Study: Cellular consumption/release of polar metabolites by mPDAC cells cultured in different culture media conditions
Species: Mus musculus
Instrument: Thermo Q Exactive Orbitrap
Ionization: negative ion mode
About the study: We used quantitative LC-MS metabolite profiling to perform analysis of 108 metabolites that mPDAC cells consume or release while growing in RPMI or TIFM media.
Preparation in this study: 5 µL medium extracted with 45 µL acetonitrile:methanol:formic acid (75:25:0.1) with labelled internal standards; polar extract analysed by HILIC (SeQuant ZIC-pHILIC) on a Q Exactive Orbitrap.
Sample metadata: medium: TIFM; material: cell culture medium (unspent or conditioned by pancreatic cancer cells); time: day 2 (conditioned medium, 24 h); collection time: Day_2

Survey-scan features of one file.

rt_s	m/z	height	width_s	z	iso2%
450	237.952	3.8e4	23	-	-
450	362.061	3.8e4	14	-	-
450	298.959	3.7e4	8	-	-
450	94.977	3.4e4	7	-	-
450	182.059	3.0e4	8	-	-
450	335.905	2.7e4	38	-	-
450	396.868	2.3e4	19	-	-
451	208.936	2.0e5	42	-	-
451	273.885	9.6e4	74	-	-
451	135.946	7.9e4	23	-	-
451	277.966	7.0e4	35	-	-
451	161.068	5.4e4	11	-	-
451	173.083	5.1e4	11	-	-
451	243.064	3.0e4	10	-	-
451	499.153	2.5e4	20	-	-
451	428.841	2.4e4	18	-	-
452	254.884	1.4e5	43	-	-
452	192.913	9.1e4	77	-	-
452	411.093	8.6e4	24	1	-
452	311.171	5.1e4	68	-	-
452	311.904	4.1e4	16	-	-
452	286.914	3.4e4	16	-	-
452	137.942	3.0e4	20	-	-
452	485.137	2.8e4	26	-	-
452	136.938	2.0e4	18	-	-
453	154.949	2.3e5	40	-	-
453	310.905	1.9e5	23	-	-
453	98.968	1.5e5	45	-	-
453	259.078	8.8e4	12	-	-
453	292.894	6.5e4	18	-	-
453	234.923	4.8e4	20	-	-
453	414.879	4.3e4	16	-	-
453	370.872	4.2e4	11	-	-
453	270.891	2.7e4	25	-	-
453	103.023	2.6e4	7	-	-
453	406.905	2.1e4	31	-	-
453	170.084	2.0e4	25	-	-
455	174.956	2.0e5	40	-	-
455	76.971	1.9e5	14	-	-
455	166.027	1.6e5	12	-	-
455	233.926	6.5e4	38	-	-
455	115.004	3.5e4	7	-	-
455	233.976	2.9e4	20	-	-
455	330.864	2.8e4	41	-	-
455	474.846	2.6e4	22	-	-
455	334.975	2.2e4	8	-	-
455	365.991	2.2e4	8	-	-
455	104.004	2.1e4	13	-	-
456	199.039	1.7e5	12	-	-
456	336.901	1.1e5	36	1	-
456	263.146	8.8e4	11	-	-
456	373.006	8.2e4	11	-	-
456	194.942	3.2e4	38	-	-
456	270.113	3.2e4	16	-	-
456	433.044	3.2e4	12	-	-
456	311.954	3.2e4	11	-	-
456	339.994	2.7e4	10	-	-
456	312.901	2.6e4	40	-	-
457	159.068	3.6e4	35	-	-
458	171.068	1.6e5	13	1	-
458	236.955	4.5e4	37	-	-
458	116.068	4.4e4	5	-	-
458	290.896	3.7e4	42	-	-
458	368.017	3.6e4	12	-	-
458	336.010	2.8e4	8	-	-
458	341.001	2.6e4	12	-	-
458	668.140	2.0e4	11	-	-
459	94.978	5.7e4	11	-	-
459	212.061	3.4e4	10	-	-
459	291.039	3.1e4	13	-	-
459	166.995	2.3e4	43	-	-
459	292.036	2.2e4	10	-	-
459	215.069	1.9e4	12	-	-
461	128.073	1.5e5	14	-	-
461	137.988	1.1e5	11	-	-
461	162.044	1.0e5	12	-	-
461	75.009	4.7e4	17	-	-
461	241.107	4.3e4	13	-	-
461	259.132	3.5e4	13	-	-
461	113.000	3.0e4	23	-	-
461	192.035	2.7e4	24	-	-
461	117.070	2.5e4	11	-	-
461	215.058	2.4e4	19	-	-
461	195.161	2.3e4	6	-	-
462	121.089	2.3e5	12	-	-
462	228.934	5.8e4	31	-	-
462	157.027	2.6e4	12	-	-
462	297.920	2.3e4	36	-	-
462	206.952	2.3e4	37	-	-
462	145.985	2.2e4	25	-	-
463	76.971	2.0e5	5	-	-
463	151.020	8.6e4	13	-	-
463	298.916	6.9e4	35	-	-
464	280.071	8.3e4	14	-	-
464	285.088	4.0e4	16	-	-
464	423.977	3.0e4	7	-	-
464	275.937	2.6e4	42	-	-
464	326.991	2.3e4	13	-	-
465	249.105	3.9e4	11	-	-
465	150.019	3.7e4	17	-	-
465	250.953	3.4e4	16	-	-
467	94.984	5.4e4	25	-	-
467	151.017	3.1e4	14	-	-
467	325.994	2.8e4	14	-	-
467	290.022	2.7e4	11	-	-
467	376.894	2.4e4	13	-	-
467	151.040	2.3e4	12	-	-
468	173.009	7.7e4	14	-	-
468	325.044	5.2e4	10	-	-
468	320.898	3.5e4	32	-	-
468	143.109	3.0e4	42	-	-
468	463.205	2.4e4	12	-	-
468	346.942	2.4e4	12	-	-
468	157.125	2.0e4	27	-	-
469	152.024	2.4e5	14	1	-
469	76.971	1.9e5	6	-	-
469	389.161	7.7e4	14	-	-
469	235.010	3.6e4	11	-	-
469	384.961	3.3e4	17	-	-
469	266.948	2.0e4	6	-	-
470	137.988	1.4e5	11	-	-
470	166.959	7.0e4	36	-	-
470	232.952	4.3e4	13	-	-
470	230.954	3.9e4	14	-	-
470	256.034	3.7e4	14	-	-
470	197.960	3.6e4	42	-	-
470	323.033	2.9e4	19	-	-
470	200.097	2.8e4	11	-	-
470	108.021	2.4e4	13	-	-
470	360.891	2.2e4	24	-	-
470	156.945	2.2e4	41	-	-
470	127.949	1.9e4	14	-	-
471	210.933	7.4e4	41	-	-
471	213.002	5.0e4	16	-	-
471	184.970	3.7e4	38	-	-
471	244.096	2.7e4	12	-	-
471	151.045	2.7e4	8	-	-
471	305.032	2.6e4	8	-	-
471	257.927	2.4e4	40	-	-
471	253.886	2.3e4	12	-	-
471	464.206	2.3e4	28	-	-
471	340.129	2.2e4	11	-	-
471	209.936	2.1e4	20	-	-
473	122.969	6.2e4	36	-	-
473	173.058	4.5e4	11	-	-
473	220.938	2.7e4	35	-	-
474	198.956	1.4e5	104	-	-
474	162.962	4.6e4	36	-	-
474	159.489	3.6e4	12	-	-
474	276.534	3.5e4	16	-	-
474	164.985	3.3e4	18	-	-
474	134.974	2.7e4	32	-	-
474	637.945	2.6e4	10	-	-
474	436.861	2.3e4	23	-	-
475	398.876	3.5e4	28	-	-
475	326.964	2.7e4	10	-	-
475	155.948	2.3e4	42	-	-
476	152.997	6.9e4	14	-	-
476	423.945	3.6e4	16	-	-
476	120.050	3.4e4	8	-	-
476	358.883	2.8e4	38	-	-
476	156.007	2.4e4	11	-	-
476	333.137	2.3e4	12	-	-
477	282.087	7.9e4	16	-	-
477	355.069	5.2e4	10	-	-
477	124.008	3.1e4	11	-	-
477	140.920	2.5e4	14	-	-
477	142.052	2.2e4	23	-	-
477	210.046	2.2e4	5	-	-
479	288.024	1.1e5	8	-	-
479	77.015	5.6e4	65	-	-
479	293.040	3.7e4	8	-	-
479	152.004	3.1e4	11	-	-
479	185.966	2.1e4	24	-	-
480	201.079	2.8e4	31	-	-
480	180.099	2.6e4	9	-	-
480	284.270	2.5e4	16	-	-
480	511.998	2.0e4	5	-	-
481	301.128	1.1e5	8	-	-
481	340.029	5.3e4	6	-	-
481	415.013	3.1e4	7	-	-
481	283.081	2.9e4	17	-	-
481	91.031	2.7e4	32	-	-
481	227.131	2.5e4	56	-	-
481	297.155	2.3e4	44	-	-
481	160.951	2.3e4	33	-	-
481	302.674	2.1e4	5	-	-
482	337.036	2.3e5	8	-	-
482	191.021	1.8e5	68	-	-
482	416.010	1.4e5	7	-	-
482	339.031	1.1e5	8	-	-
482	118.070	7.6e4	12	-	-
482	304.018	5.3e4	9	-	-
482	294.024	3.7e4	6	-	-
482	94.990	2.9e4	10	-	-
482	292.202	2.0e4	57	-	-
483	276.160	1.3e5	9	-	-
483	503.104	1.1e5	6	-	-
483	285.123	1.1e5	16	-	-
483	96.986	7.7e4	21	-	-
